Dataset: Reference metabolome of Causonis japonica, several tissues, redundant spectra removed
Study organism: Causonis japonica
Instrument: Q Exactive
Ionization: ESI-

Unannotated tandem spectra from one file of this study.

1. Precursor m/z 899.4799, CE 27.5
vs (over 70%)	209.1181
s (30 to 70%)	255.2334,397.1361,899.4788
m (10 to 30%)	71.0127,101.0234,227.1290,379.1252,607.2604
w (up to 10%)	72.9920,75.0077,78.9579,80.9643,89.0235,97.0289,113.0236,119.0345,122.1460,125.0238,141.0169,161.0458,163.1125,165.1284,179.0563,204.0211,210.1212,235.0823,241.0126,256.2376,408.3155,415.1469,589.2507,612.1980,635.3656,653.3801,845.4967

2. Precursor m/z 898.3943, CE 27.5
vs (over 70%)	209.1181
s (30 to 70%)	210.1214
m (10 to 30%)	62.9841,71.0125,75.0077,89.0234,99.0077,211.1236,397.1364,898.3967
w (up to 10%)	72.9920,83.0494,85.0285,87.0079,101.0238,152.0118,161.0242,178.1874,191.1748,227.1298,228.1330,266.1515,285.0432,354.1247,398.1393,399.1416,400.1411,684.5355,760.3672

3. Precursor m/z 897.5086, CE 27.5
vs (over 70%)	71.0127
s (30 to 70%)	171.1022,255.2334,397.1359
m (10 to 30%)	89.0234,101.0234,201.1133,207.1025,225.1137,415.1477,897.5023
w (up to 10%)	73.0284,75.0076,85.0284,87.0075,95.0127,97.0285,99.0076,109.0650,113.0234,119.0343,125.0238,143.0338,161.0452,179.0555,199.0975,221.1186,235.0825,239.1294,256.2367,277.2185,379.1249,398.1388,835.4671,861.4882,862.4952

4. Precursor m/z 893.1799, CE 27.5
vs (over 70%)	447.0938
s (30 to 70%)	300.0280,301.0354
m (10 to 30%)	269.0461,271.0254,284.0334,285.0409,445.0784,448.0973
w (up to 10%)	71.0126,85.0283,113.0235,151.0033,163.0032,175.0241,178.9981,243.0298,255.0302,270.0495,272.0295,286.0445,299.0565,302.0380,475.0882

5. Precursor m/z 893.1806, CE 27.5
vs (over 70%)	269.0461,285.0409,447.0933
s (30 to 70%)	270.0494,284.0332
m (10 to 30%)	85.0284,113.0236,175.0245,271.0517,445.0786,446.0820
w (up to 10%)	71.0127,75.0077,87.0077,95.0128,99.0078,103.0027,107.0130,114.0269,117.0337,133.0287,149.0239,151.0031,176.0279,256.0381,286.0445,448.0971

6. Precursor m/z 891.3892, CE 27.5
vs (over 70%)	207.1025
s (30 to 70%)	109.0650,225.1132,813.3573,831.3676
m (10 to 30%)	71.0127,89.0233,97.0285,101.0236,163.1124,209.1181,397.1360,787.3394,795.3474,814.3604
w (up to 10%)	81.0334,83.0491,85.0284,87.0078,99.0080,113.0235,125.0238,125.0965,135.0809,142.0266,161.0965,181.1232,208.1059,415.1468,415.2129,433.2238,605.2447,623.2584,769.3300,796.3496,832.3721

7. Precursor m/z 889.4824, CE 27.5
vs (over 70%)	171.1022
s (30 to 70%)	277.2178,397.1359
m (10 to 30%)	71.0127,89.0234,101.0234,379.1255
w (up to 10%)	73.0284,85.0284,87.0077,97.0286,113.0237,119.0342,125.0236,127.1120,143.0343,161.0453,172.1056,179.0559,235.0822,278.2212,287.0781,305.0874,398.1387,415.1462,551.2334,569.2455,675.3604

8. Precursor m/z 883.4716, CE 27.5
vs (over 70%)	209.1181
m (10 to 30%)	227.1288
w (up to 10%)	61.9872,83.0491,96.9591,163.1123,165.1280,171.1021,210.1214,247.1344,253.0929

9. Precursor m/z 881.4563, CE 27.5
vs (over 70%)	209.1181
m (10 to 30%)	163.1123,207.1024,225.1132,227.1288
w (up to 10%)	61.9871,71.0126,81.0335,83.0491,96.9592,97.0283,109.0650,125.0960,135.0809,165.1277,171.1022,181.1227,210.1215,253.0938,263.1296,399.2178,417.2303,635.3069,653.3210,671.3283,845.4335,863.4446,881.4553

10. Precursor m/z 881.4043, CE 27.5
vs (over 70%)	197.1180,209.1181,849.3779
s (30 to 70%)	881.4037
m (10 to 30%)	71.0127,89.0234,101.0234,850.3820
w (up to 10%)	61.9871,69.0335,71.0490,72.9919,73.0284,80.0256,81.0335,83.0126,83.0491,85.0284,87.0078,97.0284,99.0077,113.0234,119.0342,125.0235,125.0965,151.1121,161.0966,163.1125,165.1282,179.1073,198.1214,210.1214,221.0665,227.1284,241.1087,397.1369

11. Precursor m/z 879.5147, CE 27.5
vs (over 70%)	293.2129
s (30 to 70%)	289.1815,307.1920
m (10 to 30%)	71.0127,171.1025,209.1180,253.0931,255.2331,294.2161
w (up to 10%)	61.9871,73.0284,78.9579,85.0284,89.0234,97.0648,101.0235,113.0237,125.0963,161.0455,163.1122,185.1180,191.1436,195.1390,201.1127,207.1027,223.1347,225.1133,235.0821,245.1912,263.2015,275.2011,290.1854,308.1953,397.1357,525.2680,819.4988

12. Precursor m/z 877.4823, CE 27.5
vs (over 70%)	877.4821
s (30 to 70%)	197.1181,255.2333
m (10 to 30%)	71.0127
w (up to 10%)	69.0334,71.0491,72.9920,73.0285,83.0128,85.0284,87.0077,89.0234,97.0284,99.0077,101.0235,113.0236,119.0343,121.0287,123.0807,125.0238,125.0967,151.1123,153.1275,161.0448,161.0967,179.1073,198.1216,209.1180,221.0668,223.0974,241.1090,256.2368,397.1335

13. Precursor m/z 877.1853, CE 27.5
vs (over 70%)	269.0460
s (30 to 70%)	445.0784
m (10 to 30%)	85.0284,113.0235,175.0243
w (up to 10%)	71.0127,75.0076,95.0128,99.0078,117.0336,268.0381,270.0494,431.0990,446.0821

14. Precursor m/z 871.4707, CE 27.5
vs (over 70%)	871.4713
s (30 to 70%)	169.1230
m (10 to 30%)	71.0127,89.0234,101.0235,151.1122,277.2178
w (up to 10%)	61.9871,72.9918,73.0283,83.0128,85.0284,87.0077,97.0284,97.0647,113.0236,119.0344,125.0236,170.1261,213.1131,221.0667,278.2197,293.2129,397.1353,611.2557

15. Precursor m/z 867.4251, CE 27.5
vs (over 70%)	209.1181
m (10 to 30%)	227.1288,397.1357
w (up to 10%)	71.0127,83.0491,87.0077,89.0234,101.0234,113.0235,125.0236,163.1123,165.1279,179.0558,210.1216,235.0826,379.1252,415.1467,607.2618

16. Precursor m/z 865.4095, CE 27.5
vs (over 70%)	209.1182
s (30 to 70%)	207.1025,225.1132,833.3834
m (10 to 30%)	71.0127,89.0234,101.0234,109.0650,163.1124,227.1288,397.1356,797.3621,815.3738
w (up to 10%)	73.0284,81.0334,83.0492,85.0285,87.0076,97.0286,113.0234,119.0340,125.0238,135.0808,179.0555,181.1230,191.0560,208.1058,210.1212,379.1265,415.1472,417.2265,605.2483,623.2557,798.3650,816.3784,834.3851

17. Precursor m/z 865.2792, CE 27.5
vs (over 70%)	285.0410,447.0942
s (30 to 70%)	284.0333
m (10 to 30%)	448.0975
w (up to 10%)	151.0030,286.0444

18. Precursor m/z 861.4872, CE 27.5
vs (over 70%)	207.1025,255.2333
s (30 to 70%)	109.0650,225.1133,397.1357,861.4870
m (10 to 30%)	71.0127,89.0234,97.0285,101.0234,113.0236,163.1123,415.1466
w (up to 10%)	73.0283,81.0334,83.0129,83.0492,85.0284,87.0077,99.0078,119.0342,125.0237,135.0806,142.0268,143.0345,161.0449,179.0559,181.1229,208.1059,235.0826,256.2367,379.1254,398.1391,605.2449,623.2567,653.3722

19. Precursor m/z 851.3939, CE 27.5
vs (over 70%)	71.0127,209.1181
s (30 to 70%)	225.1131
m (10 to 30%)	59.0126,89.0234,101.0234,163.1122,171.1021,201.1129,207.1024,227.1289,397.1356
w (up to 10%)	73.0283,83.0491,85.0284,87.0077,97.0285,109.0649,113.0235,119.0343,125.0235,161.0448,179.0554,181.1229,197.1181,210.1215,215.1287,235.0820,243.1244,379.1250,398.1397,415.1463,623.2549,815.3717,833.3818,851.3928

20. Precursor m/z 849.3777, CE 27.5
vs (over 70%)	849.3774
s (30 to 70%)	197.1181,209.1182
m (10 to 30%)	59.0126,71.0127,89.0233,101.0235
w (up to 10%)	69.0335,71.0490,72.9921,73.0284,81.0336,83.0128,83.0491,85.0284,87.0078,97.0284,113.0236,119.0338,125.0238,125.0967,151.1122,161.0443,161.0968,163.1123,171.1022,179.1072,198.1215,207.1021,210.1220,221.0665,223.0976,225.1124,227.1289,241.1082,397.1363

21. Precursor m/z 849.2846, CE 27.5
vs (over 70%)	285.0409
s (30 to 70%)	461.0733
w (up to 10%)	71.0127,85.0284,113.0236,133.0287,151.0030,175.0394,199.0397,286.0444,462.0769

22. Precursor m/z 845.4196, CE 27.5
vs (over 70%)	71.0127,209.1181
s (30 to 70%)	109.0650,171.1022,207.1024,223.0976,225.1134
m (10 to 30%)	59.0126,83.0492,163.1124,179.1069,205.0871,227.1291,253.0934,461.2048,651.3054,669.3131
w (up to 10%)	61.9871,81.0335,85.0284,89.0234,97.0285,101.0236,111.0442,113.0236,125.0963,135.0807,161.0967,181.1228,197.1179,201.1124,210.1219,235.0823,415.2116,459.1868,687.3214

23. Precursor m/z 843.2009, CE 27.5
vs (over 70%)	75.0076
s (30 to 70%)	191.0347
m (10 to 30%)	109.0286,135.0445,136.0159,148.0524,163.0394,205.0869,285.0409,289.1088,307.1195,321.0992,333.0989,351.1092,395.0989,447.0939
w (up to 10%)	59.0126,108.0208,117.0186,121.0288,133.0286,134.0367,137.0241,147.0447,151.0398,177.0919,179.0350,187.0763,192.0422,233.0819,257.0828,271.0981,275.0929,277.1090,284.0337,293.1028

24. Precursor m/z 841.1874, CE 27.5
vs (over 70%)	75.0076
s (30 to 70%)	191.0347,289.1087
m (10 to 30%)	108.0207,109.0287,117.0185,135.0445,136.0159,163.0394,205.0871,269.0463,307.1192,321.0985,351.1091,395.0992
w (up to 10%)	59.0126,113.0237,121.0286,133.0288,134.0368,137.0238,147.0446,148.0158,148.0523,149.0605,151.0394,177.0188,177.0918,179.0346,192.0422,233.0816,271.0983,277.1081,293.1039,333.0972,445.0789

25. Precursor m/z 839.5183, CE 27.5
vs (over 70%)	293.2130,327.2184
s (30 to 70%)	253.0933
m (10 to 30%)	171.1024,211.1341,229.1447
w (up to 10%)	59.0126,71.0127,85.0285,87.0077,89.0234,97.0649,101.0235,113.0234,161.0452,183.1385,195.1392,209.1185,221.1181,223.1341,235.0826,275.2024,291.1982,294.2162,309.2076,328.2222,529.3040,545.2999,563.3067,603.4285

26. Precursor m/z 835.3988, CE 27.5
vs (over 70%)	209.1181
m (10 to 30%)	227.1288,397.1356
w (up to 10%)	59.0126,71.0127,83.0491,89.0233,101.0234,113.0235,125.0236,163.1123,165.1279,179.0556,210.1214,235.0824,379.1253,415.1464

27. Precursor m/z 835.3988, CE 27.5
vs (over 70%)	209.1181
m (10 to 30%)	227.1288,397.1357
w (up to 10%)	59.0126,71.0127,83.0491,85.0284,89.0234,101.0235,113.0235,125.0236,163.1123,165.1280,179.0555,210.1216,235.0822,379.1254,415.1461

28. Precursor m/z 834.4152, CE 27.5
vs (over 70%)	61.9872

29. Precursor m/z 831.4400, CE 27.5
vs (over 70%)	209.1181
m (10 to 30%)	59.0126,61.9872,223.1337,227.1289,307.1920,325.2021
w (up to 10%)	71.0128,75.0077,78.9579,83.0490,87.0075,89.0233,96.9587,96.9688,101.0235,113.0237,125.0963,153.0912,161.0455,163.1129,171.1022,197.1185,207.1028,210.1217,225.1137,235.0826,253.0929,255.2336,277.2176,289.1817,327.2180,397.1358,543.2844,735.3956,753.4103

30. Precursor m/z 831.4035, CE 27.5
vs (over 70%)	209.1181,223.1339
s (30 to 70%)	397.1357
m (10 to 30%)	59.0126,71.0127,89.0234,101.0234,227.1288,415.1461
w (up to 10%)	61.9871,69.0332,73.0283,78.9579,83.0492,85.0283,87.0076,96.9589,97.0285,113.0236,119.0342,125.0238,143.0343,161.0449,163.1122,167.1075,179.0557,179.1432,195.1386,205.1232,210.1218,224.1371,235.0826,379.1250,398.1385,603.2653,621.2768

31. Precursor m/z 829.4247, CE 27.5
vs (over 70%)	207.1026,209.1182
s (30 to 70%)	109.0649,225.1131,307.1925,733.3812,751.3932,769.4060
m (10 to 30%)	59.0126,61.9872,71.0126,96.9591,101.0235,163.1123,171.1025,185.1179,197.1180,253.0931,289.1810,305.1762,325.2032
w (up to 10%)	75.0077,83.0490,89.0234,97.0284,113.0231,125.0962,153.0916,181.1230,227.1290,235.0821,323.1867,461.2028,541.2680,752.3934,770.4076

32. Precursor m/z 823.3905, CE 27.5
vs (over 70%)	209.1181
s (30 to 70%)	71.0127
m (10 to 30%)	61.9871,78.9577,171.1023,199.0974,207.1026,210.1214,225.1128,227.1289,253.0926,461.2030,823.3782
w (up to 10%)	59.0126,82.9530,83.0492,87.0075,89.0235,96.9590,96.9684,109.0648,113.0600,152.9956,163.1119,185.1181,191.2401,197.1170,201.1126,235.0830,343.2489,435.1862,479.2426,539.1009,653.3038,671.3284,672.3290

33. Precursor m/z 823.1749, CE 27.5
vs (over 70%)	289.1087
s (30 to 70%)	191.0347,205.0870,271.0982
m (10 to 30%)	71.0127,75.0076,118.9978,163.0395,177.0918,187.0762,189.0917,213.0921,217.0870,227.1078,231.1030,257.0823,269.0462,315.0879
w (up to 10%)	85.0284,121.0285,135.0445,147.0445,148.0525,149.0600,159.0448,172.0523,174.0317,188.0479,192.0415,198.0679,215.0716,243.1028,245.0821,245.1189,290.1121,377.0878

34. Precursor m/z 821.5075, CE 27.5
vs (over 70%)	293.2129
s (30 to 70%)	197.1181,253.0932,309.2078
m (10 to 30%)	61.9872,291.1975
w (up to 10%)	59.0126,71.0127,80.9641,89.0234,96.9592,101.0235,111.0807,113.0237,161.0453,169.1230,195.1388,211.1340,223.1341,235.0823,263.2015,275.2022,294.2163,310.2108,585.4178

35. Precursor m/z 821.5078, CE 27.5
vs (over 70%)	293.2129
s (30 to 70%)	197.1181,309.2078
m (10 to 30%)	61.9871,253.0932,291.1975
w (up to 10%)	59.0126,71.0127,80.9641,89.0233,96.9591,101.0236,111.0806,113.0234,161.0449,169.1227,171.1023,195.1389,198.1214,199.1345,211.1340,223.1347,249.1496,263.2024,275.2021,292.2009,294.2162,310.2116,545.2972,585.4180

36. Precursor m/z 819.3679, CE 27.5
vs (over 70%)	152.0109,819.3668
s (30 to 70%)	108.0208
m (10 to 30%)	389.2554,429.1046
w (up to 10%)	71.0127,85.0284,109.0290,153.0186,163.0397,171.1026,185.1181,201.1128,243.1602,371.2441

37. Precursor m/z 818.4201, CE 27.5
vs (over 70%)	61.9871

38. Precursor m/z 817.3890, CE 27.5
vs (over 70%)	209.1181
m (10 to 30%)	59.0126,61.9871,71.0127,96.9591,397.1356
w (up to 10%)	69.0333,83.0491,85.0284,87.0077,89.0233,101.0234,113.0235,125.0234,161.0449,163.1120,165.1279,179.0554,181.1227,191.1077,210.1212,227.1289,235.0820,379.1248,398.1397,415.1461,589.2511,607.2624

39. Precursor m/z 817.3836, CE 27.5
vs (over 70%)	59.0126
s (30 to 70%)	61.9872,141.0163
m (10 to 30%)	397.1358
w (up to 10%)	71.0126,89.0232,101.0235,277.2179,359.2203,415.1467,419.1186,437.1288,697.3375

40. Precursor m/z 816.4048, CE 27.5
vs (over 70%)	61.9872
